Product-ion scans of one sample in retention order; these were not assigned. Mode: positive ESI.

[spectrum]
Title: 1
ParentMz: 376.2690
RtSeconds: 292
m/e | relative abundance
----- | -----
149.1295 | 108
257.1738 | 999
258.1782 | 135
376.2700 | 47

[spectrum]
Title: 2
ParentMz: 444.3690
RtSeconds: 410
m/e | relative abundance
----- | -----
95.0844 | 100
97.1008 | 69
99.0430 | 155
107.0850 | 67
109.1011 | 60
119.0833 | 76
121.1007 | 66
123.1165 | 89
133.1008 | 57
137.1315 | 60
147.1163 | 121
149.1313 | 83
153.0922 | 52
161.1306 | 47
177.1633 | 54
195.1337 | 55
245.2244 | 231
263.2356 | 154
307.2620 | 999
308.2674 | 203
309.2644 | 45
323.2564 | 138
324.2603 | 74
325.2709 | 163
326.2794 | 57
444.3689 | 625

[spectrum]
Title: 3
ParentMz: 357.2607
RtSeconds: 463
m/e | relative abundance
----- | -----
282.2768 | 174
283.2813 | 25
357.2610 | 999

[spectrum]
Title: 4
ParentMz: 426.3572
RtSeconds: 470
m/e | relative abundance
----- | -----
95.0860 | 38
109.0992 | 29
133.0985 | 25
135.1142 | 36
149.1320 | 36
307.2622 | 999
308.2655 | 249
309.2700 | 48
426.3561 | 172

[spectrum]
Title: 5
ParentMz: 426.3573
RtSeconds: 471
m/e | relative abundance
----- | -----
95.0855 | 58
109.0992 | 48
119.0837 | 22
123.1146 | 24
135.1176 | 21
145.0957 | 23
223.1687 | 30
307.2614 | 999
308.2654 | 184
309.2680 | 33
426.3573 | 132

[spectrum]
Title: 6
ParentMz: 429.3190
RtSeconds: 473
m/e | relative abundance
----- | -----
95.0863 | 26
307.2606 | 188
308.2647 | 112
309.2685 | 29
429.3177 | 999

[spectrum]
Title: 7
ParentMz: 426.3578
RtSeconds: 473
m/e | relative abundance
----- | -----
95.0861 | 56
109.0999 | 45
307.2628 | 999
308.2653 | 191
309.2723 | 34
322.3086 | 114
323.3107 | 48
426.3565 | 228

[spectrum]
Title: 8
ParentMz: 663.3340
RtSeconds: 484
m/e | relative abundance
----- | -----
543.3795 | 67
544.3923 | 28
663.3366 | 999

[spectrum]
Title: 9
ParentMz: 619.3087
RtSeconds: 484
m/e | relative abundance
----- | -----
177.1188 | 66
499.3594 | 50
619.3077 | 999

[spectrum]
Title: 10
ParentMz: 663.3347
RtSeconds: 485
m/e | relative abundance
----- | -----
543.3839 | 49
563.4019 | 30
661.3987 | 27
663.3344 | 999

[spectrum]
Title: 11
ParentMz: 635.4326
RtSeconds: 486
m/e | relative abundance
----- | -----
177.1095 | 54
635.4335 | 999

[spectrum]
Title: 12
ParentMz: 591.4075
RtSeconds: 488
m/e | relative abundance
----- | -----
591.4075 | 999

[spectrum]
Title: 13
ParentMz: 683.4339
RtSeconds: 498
m/e | relative abundance
----- | -----
269.2515 | 47
683.4333 | 999

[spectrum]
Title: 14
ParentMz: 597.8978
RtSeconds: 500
m/e | relative abundance
----- | -----
287.1433 | 55
595.3800 | 999
596.3818 | 492

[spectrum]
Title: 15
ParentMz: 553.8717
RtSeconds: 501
m/e | relative abundance
----- | -----
133.0824 | 53
144.0750 | 69
199.0946 | 47
333.1847 | 60
377.2144 | 54
465.2368 | 44
551.3535 | 999
552.3615 | 440

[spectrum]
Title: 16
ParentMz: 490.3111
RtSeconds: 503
m/e | relative abundance
----- | -----
133.0848 | 151
166.0879 | 67
177.1098 | 62
221.1392 | 53
289.1596 | 47
290.1656 | 46
333.1851 | 72
334.1917 | 70
377.2184 | 76
487.2966 | 39
487.3568 | 100
487.7961 | 56
488.3667 | 79
490.3103 | 999

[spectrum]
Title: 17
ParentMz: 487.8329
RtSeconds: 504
m/e | relative abundance
----- | -----
133.0845 | 925
144.0759 | 523
166.0891 | 335
177.1115 | 927
289.1686 | 279
333.1873 | 999
377.2118 | 465
385.2485 | 436
463.2515 | 319
481.2602 | 345

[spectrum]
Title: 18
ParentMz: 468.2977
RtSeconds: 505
m/e | relative abundance
----- | -----
133.0835 | 148
166.0853 | 123
333.1873 | 73
334.1925 | 64
465.2984 | 154
465.7911 | 69
468.2974 | 999

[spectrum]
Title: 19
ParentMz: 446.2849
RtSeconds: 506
m/e | relative abundance
----- | -----
133.0854 | 127
144.0749 | 160
177.1099 | 92
283.2598 | 111
443.2826 | 143
443.3303 | 230
444.3312 | 153
446.2835 | 999

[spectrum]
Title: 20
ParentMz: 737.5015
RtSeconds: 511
m/e | relative abundance
----- | -----
737.5018 | 999

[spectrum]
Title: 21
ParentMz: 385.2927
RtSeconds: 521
m/e | relative abundance
----- | -----
283.2629 | 16
297.2784 | 397
298.2809 | 73
385.2934 | 999

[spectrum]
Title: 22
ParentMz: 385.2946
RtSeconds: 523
m/e | relative abundance
----- | -----
283.2638 | 8
297.2783 | 156
298.2809 | 38
385.2939 | 999

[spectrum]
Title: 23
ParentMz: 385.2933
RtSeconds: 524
m/e | relative abundance
----- | -----
95.0861 | 6
283.2646 | 11
297.2787 | 309
298.2814 | 57
299.2834 | 11
385.2927 | 999

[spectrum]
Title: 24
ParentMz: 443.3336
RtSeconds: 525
m/e | relative abundance
----- | -----
174.0915 | 34
309.2781 | 765
310.2827 | 179
311.2804 | 38
323.2913 | 37
443.3330 | 999

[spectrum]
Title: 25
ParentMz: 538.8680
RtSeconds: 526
m/e | relative abundance
----- | -----
133.0851 | 132
144.0764 | 84
166.0873 | 59
177.1096 | 52
199.1280 | 43
215.1275 | 832
283.2619 | 999
284.2652 | 29
289.1608 | 33
331.1673 | 29
333.1887 | 30
377.2168 | 53
469.3503 | 32

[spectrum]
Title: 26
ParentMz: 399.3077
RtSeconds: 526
m/e | relative abundance
----- | -----
283.2668 | 29
309.2762 | 407
310.2816 | 124
311.2932 | 280
312.2968 | 35
341.2976 | 34
399.3077 | 999

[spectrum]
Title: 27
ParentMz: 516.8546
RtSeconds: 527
m/e | relative abundance
----- | -----
102.0656 | 244
133.0862 | 999
144.0740 | 756
155.0940 | 280
166.0903 | 282
177.1134 | 604
178.1150 | 287
187.1310 | 350
199.0905 | 237
210.1179 | 307
221.1399 | 328
311.2945 | 405
312.3000 | 246
333.1880 | 592
375.1898 | 229
377.2104 | 385
419.2265 | 352
421.2455 | 219
463.2513 | 299

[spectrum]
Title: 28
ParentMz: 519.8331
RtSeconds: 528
m/e | relative abundance
----- | -----
133.0850 | 177
166.0834 | 101
177.1088 | 100
261.1388 | 80
282.2785 | 110
334.1959 | 96
517.3697 | 996
519.8357 | 999

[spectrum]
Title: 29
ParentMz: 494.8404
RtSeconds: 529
m/e | relative abundance
----- | -----
133.0855 | 999
134.0883 | 298
144.0730 | 652
155.0958 | 327
166.0909 | 262
177.1111 | 629
178.1131 | 259
188.0954 | 356
221.1380 | 318
289.1595 | 307
333.1885 | 683
377.2101 | 762
399.2701 | 257
481.2635 | 246

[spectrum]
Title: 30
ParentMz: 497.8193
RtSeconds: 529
m/e | relative abundance
----- | -----
133.0840 | 139
177.1103 | 73
283.2635 | 163
333.1871 | 122
377.2151 | 135
497.8185 | 999

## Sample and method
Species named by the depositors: Homo sapiens
Acquired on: maXis
Material: child mattress dust
Health: asthma
Data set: Mattress Dust
